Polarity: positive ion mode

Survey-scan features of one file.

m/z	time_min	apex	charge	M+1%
112.518	8.92	1.0e1	-	-
165.983	8.93	8.1e0	-	-
114.971	8.94	1.4e1	-	-
184.990	8.94	1.3e1	-	-
115.970	8.95	2.3e1	1	13
112.961	8.96	1.9e1	-	-
158.010	8.96	2.3e1	-	-
111.523	8.96	1.5e1	-	-
182.977	8.97	1.5e1	-	-
158.002	8.98	2.3e1	-	-
130.012	8.99	1.9e1	-	-
115.966	9.00	2.1e1	-	-
165.993	9.01	8.1e0	-	-
171.998	9.01	1.6e1	-	-
139.988	9.02	2.4e1	-	-
143.044	9.04	9.1e0	-	-
297.246	9.05	1.0e1	-	-
100.012	9.05	8.1e0	-	-
241.888	9.06	1.8e1	-	-
112.961	9.07	1.5e1	-	-
279.235	9.07	1.4e1	-	-
186.963	9.08	4.7e1	-	-
121.066	9.08	3.0e1	-	-
410.163	9.08	1.6e1	-	-
145.932	9.08	1.3e1	-	-
126.959	9.08	8.4e0	-	-
165.989	9.09	9.1e0	-	-
369.178	9.10	1.7e1	-	-
147.063	9.10	9.1e0	-	-
466.221	9.11	2.7e1	-	-
111.986	9.11	2.7e1	-	-
425.143	9.11	2.4e1	-	-
366.046	9.11	9.1e0	-	-
790.379	9.12	1.4e1	-	-
405.206	9.12	1.1e1	-	-
156.976	9.12	1.9e1	-	-
171.996	9.12	1.3e1	-	-
475.250	9.12	1.1e1	-	-
156.970	9.14	1.6e1	-	-
404.210	9.15	4.6e1	-	-
110.019	9.15	3.5e1	-	-
487.090	9.15	1.4e1	-	-
366.041	9.15	1.0e1	-	-
121.066	9.16	3.1e1	-	-
389.193	9.16	3.1e1	-	-
474.250	9.17	4.4e1	-	-
158.008	9.18	2.2e1	-	-
111.523	9.18	1.6e1	-	-
169.982	9.18	1.5e1	-	-
112.519	9.18	1.0e1	-	-
171.998	9.19	1.2e1	-	-
288.298	9.20	1.7e1	-	-
113.017	9.20	1.3e1	-	-
102.017	9.20	1.2e1	-	-
141.965	9.23	3.9e1	-	-
114.973	9.23	1.4e1	-	-
159.969	9.23	1.4e1	-	-
128.952	9.24	4.3e1	-	-
184.990	9.24	1.6e1	-	-
115.968	9.25	1.6e1	-	-
143.966	9.25	1.3e1	-	-
130.009	9.26	1.5e1	-	-
145.937	9.27	1.7e1	-	-
154.989	9.27	1.5e1	-	-
158.005	9.28	2.5e1	-	-
154.994	9.30	1.8e1	-	-
112.966	9.30	1.3e1	-	-
184.988	9.31	2.1e1	-	-
130.016	9.32	1.4e1	-	-
171.993	9.34	1.1e1	-	-
143.043	9.34	9.1e0	-	-
156.970	9.36	9.1e0	-	-
159.972	9.38	1.3e1	-	-
186.960	9.39	4.7e1	-	-
182.987	9.39	1.4e1	-	-
112.969	9.40	1.3e1	-	-
142.988	9.40	9.1e0	-	-
143.967	9.41	2.0e1	-	-
156.965	9.41	1.4e1	-	-
241.885	9.42	1.4e1	-	-
100.016	9.42	9.1e0	-	-
143.963	9.45	1.8e1	-	-
111.984	9.45	2.7e1	-	-
102.013	9.45	9.1e0	-	-
101.075	9.45	8.1e0	-	-
171.999	9.46	1.2e1	-	-
139.991	9.47	2.8e1	-	-
100.510	9.47	2.1e1	-	-
154.994	9.50	2.1e1	-	-
145.936	9.50	2.0e1	-	-
186.960	9.51	4.9e1	-	-
141.002	9.51	8.1e0	-	-
171.994	9.54	1.8e1	-	-
241.889	9.55	1.4e1	1	29
114.973	9.56	1.7e1	-	-
223.995	9.56	8.1e0	-	-
139.992	9.57	2.2e1	-	-
182.969	9.57	1.8e1	-	-
102.015	9.58	9.1e0	-	-
145.930	9.59	8.1e0	-	-
143.963	9.60	1.7e1	-	-
112.517	9.61	1.0e1	-	-
111.522	9.61	2.0e1	-	-
158.006	9.63	2.6e1	-	-
112.959	9.63	1.3e1	-	-
184.985	9.64	1.5e1	-	-
140.994	9.64	1.3e1	-	-
194.121	9.64	1.2e1	-	-
275.200	9.64	1.1e1	-	-
101.074	9.64	9.7e0	-	-
159.970	9.66	1.1e1	-	-
241.888	9.67	1.8e1	-	-
171.996	9.67	9.1e0	-	-
169.978	9.68	1.1e1	-	-
144.981	9.68	9.0e0	-	-
165.983	9.69	1.0e1	-	-
111.988	9.70	1.4e1	-	-
143.968	9.70	1.4e1	-	-
176.978	9.70	8.1e0	-	-
126.964	9.70	8.1e0	-	-
141.961	9.71	4.3e1	-	-
115.966	9.72	2.6e1	-	-
158.008	9.72	2.3e1	-	-
184.989	9.72	1.3e1	-	-
117.966	9.74	1.1e1	-	-
143.962	9.76	1.4e1	-	-
156.975	9.80	1.4e1	-	-
111.521	9.83	1.7e1	-	-
144.984	9.83	9.1e0	-	-
183.085	9.85	4.2e1	-	-
111.981	9.86	1.8e1	-	-
126.961	9.86	9.1e0	-	-
110.019	9.87	3.3e1	-	-
154.991	9.87	1.8e1	-	-
241.891	9.87	1.6e1	-	-
141.001	9.89	1.2e1	-	-
154.995	9.90	1.3e1	-	-
145.935	9.91	1.4e1	-	-
158.006	9.92	2.1e1	-	-
115.967	9.93	2.3e1	-	-
102.016	9.93	1.1e1	-	-
171.994	9.94	1.1e1	-	-
114.969	9.99	1.0e1	-	-
113.017	10.00	1.4e1	-	-
140.996	10.01	1.2e1	-	-
460.272	10.03	3.6e1	-	-
446.260	10.03	3.0e1	-	-
130.011	10.03	1.8e1	-	-
502.288	10.04	1.0e1	-	-
415.214	10.05	4.7e1	-	-
111.522	10.05	1.9e1	-	-
241.890	10.06	1.8e1	1	29
154.987	10.07	1.7e1	-	-
143.963	10.08	1.7e1	-	-
102.014	10.09	8.3e0	-	-
169.978	10.10	1.5e1	-	-
153.987	10.10	1.0e1	-	-
165.986	10.11	1.0e1	-	-
186.960	10.13	3.9e1	-	-
141.963	10.13	3.9e1	-	-
158.009	10.13	1.9e1	-	-
156.975	10.14	1.2e1	-	-
145.932	10.14	9.9e0	-	-
360.313	10.14	8.1e0	-	-
169.983	10.16	1.6e1	-	-
461.274	10.16	1.2e1	-	-
171.998	10.20	1.3e1	-	-
130.969	10.22	4.3e1	-	-
186.963	10.23	3.7e1	-	-
415.217	10.23	9.1e0	-	-
135.116	10.23	8.1e0	-	-
346.299	10.24	2.2e1	-	-
360.317	10.24	2.1e1	-	-
113.016	10.24	1.3e1	-	-
110.519	10.26	9.1e0	-	-
184.988	10.27	2.1e1	-	-
695.419	10.27	1.8e1	-	-
730.283	10.28	3.8e1	-	-
497.317	10.28	3.4e1	1	26
699.358	10.28	2.7e1	-	-
677.379	10.28	1.9e1	-	-
366.146	10.28	1.4e1	-	-
186.960	10.29	3.7e1	-	-
694.404	10.29	3.5e1	-	-
367.151	10.29	2.4e1	-	-
335.260	10.29	1.8e1	-	-
140.994	10.29	1.6e1	-	-
730.296	10.30	2.7e1	-	-
100.012	10.31	1.0e1	-	-
114.969	10.31	8.1e0	-	-
158.004	10.32	1.8e1	-	-
135.121	10.33	1.0e1	-	-
165.987	10.33	9.1e0	-	-
236.942	10.33	9.9e0	-	-
404.349	10.33	9.1e0	-	-
184.992	10.35	1.5e1	-	-
241.890	10.35	1.4e1	-	-
390.321	10.35	1.2e1	-	-
141.961	10.36	4.2e1	-	-
139.993	10.36	2.4e1	-	-
130.008	10.36	1.2e1	-	-
243.891	10.36	1.0e1	-	-
117.969	10.36	9.1e0	-	-
303.884	10.36	9.1e0	-	-
111.987	10.37	1.9e1	-	-
730.289	10.38	1.9e1	-	-
367.150	10.38	1.8e1	-	-
115.968	10.38	2.3e1	-	-
731.296	10.38	1.8e1	-	-
261.222	10.38	1.1e1	-	-
112.963	10.40	1.5e1	-	-
126.962	10.40	1.1e1	-	-
477.288	10.41	1.0e1	-	-
182.973	10.44	1.8e1	-	-
113.966	10.46	4.9e1	-	-
142.964	10.46	8.1e0	-	-
159.970	10.48	1.5e1	-	-
139.990	10.49	3.3e1	-	-
113.019	10.50	1.1e1	-	-
186.957	10.51	3.9e1	-	-
476.270	10.51	3.0e1	-	-
111.522	10.52	2.6e1	-	-
112.959	10.54	1.6e1	-	-
113.015	10.54	1.5e1	-	-
659.375	10.54	1.4e1	-	-
243.216	10.54	9.1e0	-	-
262.227	10.54	8.1e0	-	-
497.313	10.55	2.2e1	-	-
293.217	10.55	1.8e1	-	-
515.328	10.56	2.0e1	-	-
111.520	10.56	2.0e1	-	-
677.380	10.56	1.6e1	-	-
569.243	10.56	1.4e1	-	-
355.287	10.56	1.4e1	-	-
367.149	10.57	4.3e1	2	43
335.257	10.57	4.0e1	-	-
169.979	10.57	1.2e1	-	-
471.081	10.57	8.1e0	-	-
335.262	10.58	3.6e1	-	-
100.014	10.58	1.1e1	-	-
186.964	10.59	3.4e1	-	-
184.986	10.59	1.9e1	-	-
113.015	10.59	1.6e1	-	-
241.889	10.60	1.7e1	-	-
156.995	10.60	1.1e1	-	-
102.019	10.60	8.1e0	-	-
733.292	10.61	9.1e0	-	-
696.411	10.62	1.4e1	-	-
111.522	10.63	2.7e1	-	-
705.320	10.63	1.0e1	-	-
301.219	10.63	8.1e0	-	-
111.984	10.64	1.8e1	-	-
293.218	10.64	1.6e1	-	-
130.013	10.65	1.5e1	-	-
169.982	10.65	1.2e1	-	-
366.148	10.65	1.4e1	-	-
368.647	10.67	1.0e1	-	-
110.020	10.68	3.3e1	-	-
261.225	10.68	3.1e1	-	-
112.519	10.68	1.5e1	-	-
492.275	10.70	2.0e1	-	-
478.280	10.70	9.1e0	-	-
186.959	10.71	3.6e1	-	-
110.018	10.72	3.2e1	-	-
172.002	10.73	1.0e1	-	-
111.986	10.74	2.3e1	-	-
154.996	10.76	1.7e1	-	-
141.961	10.78	3.0e1	-	-
182.987	10.78	1.3e1	-	-
182.955	10.78	8.3e0	-	-
112.959	10.79	1.4e1	-	-
275.198	10.79	8.1e0	-	-
115.968	10.80	2.5e1	-	-
100.011	10.80	1.1e1	-	-
140.999	10.81	1.5e1	-	-
130.012	10.82	1.6e1	-	-
520.280	10.82	2.8e1	-	-
117.961	10.82	8.9e0	-	-
143.964	10.84	2.1e1	-	-
112.520	10.84	1.6e1	-	-
111.986	10.85	2.0e1	-	-
159.970	10.85	1.2e1	-	-
114.966	10.85	9.1e0	-	-
520.269	10.86	2.8e1	-	-
241.890	10.87	1.8e1	-	-
145.931	10.87	9.9e0	-	-
165.985	10.88	1.2e1	-	-
156.970	10.88	9.5e0	-	-
113.016	10.90	1.7e1	-	-
145.963	10.92	1.1e1	-	-
130.012	10.92	1.1e1	-	-
110.018	10.93	3.1e1	-	-
158.007	10.93	2.0e1	-	-
165.990	10.94	1.0e1	-	-
241.885	10.95	1.4e1	-	-
130.007	10.95	9.3e0	-	-
130.969	10.96	2.7e1	-	-
111.988	10.96	8.6e0	-	-
577.273	10.97	3.1e1	-	-
100.015	10.97	9.1e0	-	-
143.964	10.98	1.7e1	-	-
141.002	10.98	1.6e1	-	-
115.968	10.99	1.8e1	-	-
184.991	11.00	2.8e1	-	-
346.238	11.01	4.3e1	-	-
159.968	11.01	1.2e1	-	-
101.073	11.02	1.8e1	-	-
651.365	11.03	1.6e1	-	-
113.017	11.03	1.4e1	-	-
112.516	11.03	1.4e1	-	-
578.281	11.04	8.5e0	-	-
337.184	11.04	4.2e1	-	-
241.890	11.05	1.8e1	-	-
111.983	11.06	1.4e1	-	-
140.998	11.07	1.7e1	-	-
128.954	11.08	3.8e1	-	-
271.209	11.08	2.3e1	-	-
143.960	11.09	2.1e1	-	-
113.019	11.09	1.2e1	-	-
171.996	11.09	1.1e1	-	-
141.962	11.10	4.0e1	-	-
112.521	11.10	1.7e1	-	-
505.267	11.11	3.6e1	-	-
469.236	11.11	1.4e1	-	-
154.995	11.12	2.0e1	-	-
184.987	11.13	2.1e1	-	-
130.012	11.15	1.3e1	-	-
112.958	11.15	1.1e1	-	-
100.009	11.15	1.1e1	-	-
115.966	11.16	2.5e1	-	-
130.971	11.16	2.2e1	-	-
101.068	11.16	9.1e0	-	-
505.252	11.17	2.2e1	-	-
130.967	11.18	2.5e1	-	-
241.890	11.18	1.7e1	-	-
117.964	11.18	1.0e1	-	-
487.241	11.20	2.5e1	-	-
258.899	11.20	1.0e1	-	-
114.972	11.20	9.1e0	-	-
113.020	11.20	1.3e1	-	-
522.338	11.21	1.6e1	-	-
158.003	11.21	1.5e1	-	-
527.247	11.21	1.0e1	-	-
184.991	11.23	2.3e1	-	-
143.965	11.24	2.5e1	-	-
241.884	11.24	1.2e1	-	-
159.970	11.25	1.5e1	-	-
169.981	11.25	1.4e1	-	-
112.517	11.25	1.4e1	-	-
139.991	11.26	3.8e1	-	-
113.015	11.26	1.8e1	-	-
635.211	11.26	2.0e1	-	-
143.962	11.26	1.9e1	-	-
452.239	11.29	1.3e1	-	-
184.993	11.31	2.2e1	-	-
243.889	11.31	1.1e1	-	-
112.961	11.31	9.7e0	-	-
353.275	11.31	4.5e1	-	-
117.965	11.33	1.0e1	-	-
355.283	11.34	8.1e0	-	-
143.961	11.35	2.2e1	-	-
241.889	11.35	1.9e1	-	-
633.194	11.35	1.2e1	-	-
130.009	11.36	1.5e1	-	-
353.267	11.37	3.8e1	-	-
154.992	11.37	2.2e1	-	-
117.957	11.37	1.6e1	-	-
100.011	11.37	1.0e1	-	-
158.007	11.37	2.1e1	-	-
111.984	11.38	2.0e1	-	-
144.988	11.38	1.0e1	-	-
139.027	11.38	9.1e0	-	-
184.989	11.39	3.1e1	-	-
169.980	11.40	1.0e1	-	-
159.977	11.40	1.0e1	-	-
113.967	11.41	4.6e1	-	-
141.962	11.41	3.5e1	-	-
128.954	11.42	2.8e1	-	-
117.963	11.42	1.4e1	-	-
467.134	11.42	1.2e1	-	-
241.195	11.42	8.1e0	-	-
558.165	11.43	2.5e1	-	-
560.185	11.43	1.0e1	-	-
282.096	11.43	9.1e0	-	-
505.259	11.44	3.9e1	-	-
130.969	11.44	2.4e1	-	-
561.182	11.44	2.3e1	-	-
480.298	11.44	1.7e1	-	-
506.270	11.44	1.3e1	-	-
619.245	11.45	1.3e1	-	-
101.073	11.46	1.2e1	-	-
287.630	11.46	1.1e1	-	-
817.505	11.46	1.0e1	-	-
142.989	11.48	9.1e0	-	-
489.265	11.48	2.1e1	-	-
507.270	11.49	3.0e1	-	-
139.993	11.50	3.4e1	-	-
111.980	11.50	1.2e1	-	-
241.200	11.50	1.1e1	-	-
559.175	11.52	1.9e1	-	-
